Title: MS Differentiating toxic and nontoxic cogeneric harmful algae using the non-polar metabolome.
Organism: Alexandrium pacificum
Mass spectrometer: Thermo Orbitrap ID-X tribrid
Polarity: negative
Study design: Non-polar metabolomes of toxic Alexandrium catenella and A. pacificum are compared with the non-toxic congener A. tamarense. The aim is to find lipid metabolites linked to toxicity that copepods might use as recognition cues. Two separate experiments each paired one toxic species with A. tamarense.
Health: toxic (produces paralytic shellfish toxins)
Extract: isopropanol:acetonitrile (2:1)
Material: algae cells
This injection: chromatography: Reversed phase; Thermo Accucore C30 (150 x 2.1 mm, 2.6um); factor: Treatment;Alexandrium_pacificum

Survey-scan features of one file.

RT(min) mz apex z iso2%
4.11 653.500 2.6e5 1 -
4.11 661.468 1.7e5 - -
4.11 740.547 1.3e5 1 -
4.11 1531.085 2.5e5 1 43
4.11 813.625 9.9e4 - -
4.12 714.531 5.3e5 1 -
4.12 199.805 3.2e5 - -
4.12 495.454 2.8e5 1 -
4.12 516.428 2.1e5 1 -
4.12 551.469 1.9e5 1 -
4.12 760.522 1.7e5 - -
4.12 874.541 1.6e5 - -
4.12 231.932 1.5e5 - -
4.12 971.503 1.5e5 - -
4.12 827.547 1.1e5 1 -
4.12 1445.973 1.0e5 1 -
4.13 195.811 5.5e5 - -
4.13 721.461 2.5e5 1 49
4.13 553.428 1.1e5 - -
4.13 869.557 1.0e5 - -
4.14 586.484 4.1e5 1 -
4.14 751.496 2.4e5 - -
4.14 170.833 1.5e5 - -
4.15 759.518 4.9e5 - -
4.15 1571.054 2.9e5 1 57
4.15 887.518 2.3e5 - -
4.15 817.657 2.0e5 1 -
4.15 168.836 1.2e5 - -
4.15 730.503 1.1e5 - -
4.16 825.546 3.4e5 - -
4.16 776.532 1.9e5 1 -
4.16 622.460 1.8e5 1 50
4.16 999.534 1.4e5 1 -
4.17 858.610 4.9e5 1 -
4.17 890.525 3.8e5 1 -
4.17 812.509 2.5e5 1 -
4.17 702.531 2.3e5 1 -
4.17 762.508 2.0e5 1 -
4.17 845.467 1.8e5 1 -
4.17 1600.078 1.8e5 1 -
4.17 936.515 1.7e5 1 -
4.17 1597.071 1.5e5 1 67
4.17 599.433 1.4e5 1 -
4.17 664.516 1.1e5 - -
4.17 700.477 1.0e5 - -
4.18 788.524 3.1e5 1 -
4.18 746.467 1.2e5 - -
4.19 797.558 1.4e5 1 -
4.20 1581.150 1.1e5 - -
4.21 574.482 2.7e5 - -
4.21 699.461 2.0e5 - -
4.21 291.008 1.1e5 - -
4.22 816.576 3.6e5 1 14
4.22 771.518 2.7e5 1 -
4.22 861.560 2.7e5 1 -
4.22 870.593 2.7e5 1 -
4.22 847.558 2.6e5 1 -
4.22 662.476 2.5e5 1 -
4.22 734.467 2.2e5 1 -
4.22 758.519 2.2e5 - -
4.22 575.486 1.9e5 1 -
4.22 724.573 1.7e5 - -
4.22 849.585 1.1e5 - -
4.22 830.592 1.1e5 - -
4.22 804.509 1.0e5 1 -
4.23 610.460 4.2e5 1 -
4.23 743.532 2.5e5 1 -
4.23 838.569 2.4e5 1 -
4.23 700.484 2.3e5 - -
4.23 673.449 1.6e5 1 -
4.23 878.561 1.1e5 - -
4.23 351.008 1.0e5 - -
4.23 645.450 1.0e5 - -
4.23 536.478 9.8e4 - -
4.23 727.515 5.3e5 1 14
4.23 649.468 1.7e5 - -
4.23 657.473 1.5e5 1 -
4.23 908.611 1.5e5 1 -
4.23 748.513 1.3e5 - -
4.23 667.527 1.1e5 - -
4.23 425.400 1.1e5 - -
4.23 505.427 1.0e5 - -
4.23 1465.097 1.0e5 1 -
4.24 779.604 3.7e5 1 -
4.24 767.531 2.4e5 1 -
4.24 758.579 1.6e5 - -
4.24 969.524 1.5e5 1 -
4.24 711.484 1.0e5 - -
4.25 697.460 4.7e5 1 -
4.25 945.577 3.8e5 1 25
4.25 535.474 2.9e5 - -
4.25 702.503 2.5e5 1 -
4.25 495.454 2.0e5 1 -
4.25 495.443 2.0e5 1 -
4.25 465.432 1.5e5 - -
4.25 765.483 1.2e5 - -
4.25 1099.664 1.1e5 1 -
4.25 846.610 1.0e5 - -
4.25 601.468 1.0e5 - -
4.25 725.500 9.8e4 - -
4.25 1321.941 9.6e4 - -
4.26 821.467 2.9e5 1 -
4.26 917.544 2.5e5 1 26
4.26 631.458 2.0e5 - -
4.26 810.538 1.9e5 1 34
4.26 816.644 1.2e5 - -
4.26 248.961 1.1e5 - -
4.27 158.975 6.5e5 - -
4.27 760.513 6.0e5 1 -
4.27 563.540 5.5e5 1 -
4.27 787.514 4.2e5 - -
4.27 674.468 3.6e5 - -
4.27 1397.974 1.8e5 1 53
4.27 911.520 1.8e5 1 -
4.27 789.511 1.6e5 - -
4.27 819.484 1.5e5 1 -
4.27 633.582 1.4e5 1 -
4.27 724.479 1.1e5 1 -
4.27 578.479 1.0e5 - -
4.28 949.620 2.5e5 1 -
4.28 565.556 1.8e5 1 -
4.28 1287.733 1.5e5 - -
4.28 815.641 1.4e5 - -
4.28 1423.974 1.3e5 1 -
4.28 922.551 1.2e5 - -
4.28 1293.950 1.1e5 - -
4.28 1322.945 1.0e5 - -
4.29 593.551 6.1e5 1 -
4.29 693.542 1.9e5 1 -
4.29 710.499 1.5e5 - -
4.29 1251.943 1.4e5 1 -
4.29 729.531 9.7e4 1 -
4.30 1333.001 4.7e5 1 40
4.30 806.543 4.0e5 1 -
4.30 1423.054 2.8e5 1 39
4.30 777.589 2.7e5 - -
4.30 875.529 1.5e5 - -
4.30 1191.918 1.3e5 1 -
4.30 1003.608 1.2e5 1 -
4.30 1065.635 1.2e5 1 -
4.30 740.503 1.2e5 - -
4.31 1121.334 2.3e5 1 -
4.31 1288.736 1.3e5 - -
4.31 781.563 1.2e5 - -
4.31 1623.158 1.1e5 1 -
4.32 806.484 1.7e5 1 -
4.32 1480.075 1.6e5 1 -
4.33 830.592 2.5e5 1 -
4.33 195.811 2.3e5 - -
4.33 714.508 2.2e5 1 -
4.33 770.434 2.1e5 - -
4.33 1260.016 2.1e5 - -
4.33 1272.017 2.0e5 1 -
4.33 927.636 1.7e5 1 -
4.33 199.805 1.4e5 - -
4.33 1364.008 1.3e5 - -
4.33 1321.069 1.0e5 1 -
4.34 197.808 2.3e5 - -
4.34 951.636 1.9e5 1 -
4.34 467.448 1.5e5 - -
4.34 768.476 1.2e5 - -
4.35 677.608 3.9e5 1 17
4.35 702.531 2.7e5 1 -
4.35 823.558 1.9e5 1 -
4.35 778.592 1.4e5 - -
4.35 714.531 1.1e5 - -
4.35 872.626 1.0e5 1 -
4.35 677.499 9.7e4 - -
4.35 600.499 2.2e5 1 -
4.35 1242.938 2.1e5 1 -
4.35 483.454 1.6e5 - -
4.35 1419.997 1.6e5 1 -
4.35 713.492 1.6e5 1 47
4.35 521.470 1.5e5 1 44
4.35 479.448 1.2e5 - -
4.35 761.594 1.1e5 1 -
4.35 273.187 1.1e5 - -
4.36 170.833 4.6e5 - -
4.36 168.836 3.8e5 - -
4.36 749.473 3.4e5 1 -
4.36 172.830 3.2e5 - -
4.36 1498.005 2.1e5 1 71
4.36 481.463 1.7e5 1 -
4.36 1241.933 1.7e5 - -
4.36 775.498 1.0e5 - -
4.37 651.531 2.1e5 1 -
4.37 933.539 1.3e5 1 -
4.37 172.832 1.2e5 - -
4.38 869.500 2.3e5 - -
4.39 611.453 6.1e5 1 -
4.39 590.506 3.6e5 - -
4.39 705.531 2.3e5 1 -
4.39 774.495 2.1e5 - -
4.39 255.233 2.0e5 - -
4.39 1261.020 1.5e5 - -
4.39 614.497 1.5e5 1 -
4.39 829.507 1.5e5 - -
4.39 1409.031 1.3e5 1 -
4.39 933.626 1.3e5 - -
4.39 703.515 1.2e5 - -
4.39 1524.006 1.2e5 1 80
4.39 721.526 1.0e5 - -
4.39 647.598 9.8e4 - -
4.41 797.558 1.3e5 1 -
4.41 1197.871 1.2e5 - -
4.41 1348.962 1.2e5 - -
4.42 721.502 4.6e5 1 -
4.42 728.547 1.8e5 1 -
4.42 1355.000 1.8e5 1 68
4.42 764.511 1.0e5 - -
4.43 589.495 4.0e5 - -
4.43 1099.664 3.5e5 1 16
4.43 772.522 3.0e5 - -
4.43 663.593 1.7e5 - -
4.43 607.458 1.6e5 1 -
4.43 1184.997 1.6e5 - -
4.43 997.519 1.5e5 - -
4.43 1074.872 1.4e5 - -
4.43 367.264 1.3e5 - -
4.43 821.534 1.3e5 1 -
4.43 766.505 1.1e5 - -
4.43 734.499 1.1e5 - -
4.44 1185.994 3.8e5 1 47
4.44 1118.934 3.0e5 1 35
4.44 987.521 2.5e5 - -
4.44 659.505 2.1e5 - -
4.44 173.435 1.8e5 - -
4.44 642.490 1.8e5 1 -
4.44 535.474 1.7e5 - -
4.44 916.549 1.5e5 - -
4.44 755.532 1.5e5 - -
4.44 1347.959 1.3e5 - -
4.44 770.480 1.3e5 - -
4.44 769.574 1.2e5 - -
4.44 701.552 1.2e5 - -
4.45 552.465 2.5e5 - -
4.45 1286.032 2.0e5 1 57
4.45 594.554 1.9e5 - -
4.45 675.465 1.9e5 - -
4.45 636.277 1.7e5 - -
4.45 1437.064 1.2e5 1 48
4.45 401.005 9.7e4 - -
4.46 844.595 4.9e5 1 -
4.46 689.547 3.1e5 1 -
4.46 746.488 1.8e5 - -
4.46 910.590 1.5e5 - -
4.46 656.492 1.2e5 - -
4.46 800.553 1.0e5 - -
4.47 915.546 2.4e5 - -
4.47 688.425 1.8e5 - -
4.47 717.506 1.1e5 - -
4.47 841.521 4.0e5 1 -
4.47 837.529 3.1e5 1 -
4.47 1213.985 3.0e5 1 -
4.47 731.522 2.3e5 1 -
4.47 1039.596 2.3e5 1 -
4.47 630.487 2.3e5 1 -
4.47 1267.055 2.1e5 1 -
4.47 170.833 2.1e5 - -
4.47 968.638 1.8e5 - -
4.47 873.459 1.5e5 - -
4.47 970.653 1.0e5 - -
4.47 1372.031 1.0e5 - -
4.47 706.435 9.7e4 - -
4.48 1337.026 4.8e5 1 49
4.48 649.614 2.5e5 1 -
4.48 1125.680 2.5e5 1 -
4.48 485.274 2.4e5 - -
4.48 769.547 2.0e5 1 -
4.48 1293.071 2.0e5 1 -
4.48 523.359 1.7e5 - -
4.48 689.511 1.5e5 - -
4.48 1201.745 1.5e5 1 -
4.48 479.352 1.2e5 - -
4.48 917.618 1.2e5 - -
4.48 763.610 1.2e5 - -
4.48 830.592 1.1e5 1 -
4.49 928.834 3.3e5 1 16
4.49 1103.730 2.6e5 - -
4.49 173.436 2.0e5 - -
4.49 691.625 1.8e5 - -
4.49 815.506 1.7e5 - -
4.49 1017.650 1.5e5 1 -
4.49 735.651 1.4e5 - -
4.49 991.634 1.4e5 1 -
4.49 721.635 9.9e4 - -
4.50 505.352 3.5e5 1 -
4.50 892.541 2.2e5 1 -
4.50 903.636 2.0e5 1 -
4.50 967.634 1.9e5 - -
4.50 621.429 1.7e5 - -
4.50 705.545 1.4e5 - -
4.50 761.594 1.1e5 - -
4.51 691.563 5.5e5 1 18
4.51 593.551 4.0e5 - -
4.51 705.531 3.5e5 1 -
4.51 530.431 2.8e5 - -
4.51 745.574 2.0e5 1 -
4.51 744.519 1.6e5 - -
4.51 993.649 1.5e5 1 -
4.51 772.454 1.4e5 - -
4.51 339.326 1.3e5 - -
4.51 785.534 1.3e5 - -
4.51 719.656 1.2e5 - -
4.51 733.635 1.1e5 - -
4.52 739.516 5.6e5 1 10
4.52 739.563 1.8e5 1 -
4.52 771.451 1.7e5 - -
4.52 1254.969 1.2e5 1 -
4.52 933.539 1.1e5 - -
4.52 815.514 1.1e5 - -
4.52 1005.624 9.7e4 1 -
4.53 293.176 4.7e5 - -
4.53 940.614 3.6e5 1 24
4.53 829.563 1.7e5 - -
4.53 425.364 1.5e5 - -
4.53 725.557 1.4e5 - -
4.53 709.505 1.3e5 1 -
4.53 453.395 1.2e5 - -
4.53 521.470 1.1e5 - -
4.54 631.458 6.3e5 1 13
4.54 717.579 3.1e5 1 -
4.54 1485.103 1.9e5 1 61
4.54 1243.935 1.8e5 1 -
4.55 875.553 6.1e5 1 17
4.55 840.582 4.6e5 - -
4.55 1297.943 3.6e5 1 41
4.55 1385.070 3.3e5 1 49
4.55 841.656 2.4e5 1 -
4.55 674.468 2.1e5 - -
4.55 495.479 1.9e5 - -
4.55 639.484 1.8e5 1 -
4.55 682.526 1.4e5 1 -
4.55 762.566 1.2e5 - -
4.55 1601.227 1.1e5 - -
4.55 781.562 1.0e5 - -
4.55 719.558 1.0e5 - -
4.55 1501.194 9.8e4 - -
4.56 1099.273 6.1e5 1 80
4.56 845.598 1.3e5 - -
4.56 1271.927 1.1e5 1 51
4.56 637.468 9.7e4 - -
4.58 788.545 5.0e5 1 9
4.58 953.652 3.5e5 1 28
4.58 555.441 3.4e5 1 -
4.58 841.585 2.7e5 1 -
4.58 1323.941 1.9e5 1 35
4.58 625.483 1.1e5 - -
4.58 549.490 1.6e5 1 -
4.58 663.484 1.3e5 1 -
4.58 1501.138 1.3e5 1 61
4.58 493.463 1.2e5 - -
4.59 800.589 4.3e5 1 -
4.59 566.478 2.6e5 1 -
4.59 728.547 1.1e5 - -
4.59 1502.086 1.1e5 1 -
4.60 576.499 2.4e5 1 -
4.60 509.458 1.4e5 1 -
4.60 818.556 1.4e5 1 -
4.60 816.540 1.2e5 1 -
4.60 769.468 1.1e5 - -
4.61 763.514 6.6e5 1 29
4.61 774.573 3.8e5 1 12
4.61 909.518 1.2e5 1 -
4.62 690.492 2.9e5 1 -
4.62 887.520 2.3e5 1 -
4.62 683.489 2.2e5 1 -
4.62 612.476 2.1e5 1 51
4.62 650.536 1.9e5 1 -
4.62 830.564 1.8e5 1 -
4.62 736.483 1.5e5 - -
4.62 790.532 1.2e5 1 -
4.63 742.563 6.1e5 1 14
4.63 798.610 3.7e5 1 17
4.63 844.595 2.3e5 - -
4.63 879.578 1.9e5 1 -
4.63 726.500 1.6e5 - -
4.64 844.571 4.1e5 1 -
4.64 783.520 2.8e5 1 -
4.64 665.609 2.2e5 - -
4.64 1132.627 1.2e5 1 -
4.65 842.555 2.9e5 1 -
4.65 901.566 2.1e5 1 -
4.65 345.104 2.0e5 - -
4.65 827.528 1.3e5 1 -
4.65 823.550 9.7e4 - -
4.66 824.553 5.8e5 1 13
4.66 703.496 5.1e5 1 -
4.66 802.531 3.7e5 - -
4.66 749.492 2.6e5 1 27
4.66 873.498 2.0e5 1 -
4.66 1135.349 1.5e5 1 -
4.66 702.501 1.1e5 - -
4.66 385.010 1.0e5 - -
4.67 780.509 3.1e5 1 -
4.67 734.519 2.1e5 1 -
4.67 604.519 1.0e5 - -
4.67 337.029 9.7e4 - -
4.68 702.508 4.0e5 1 59
4.69 843.672 2.0e5 1 -
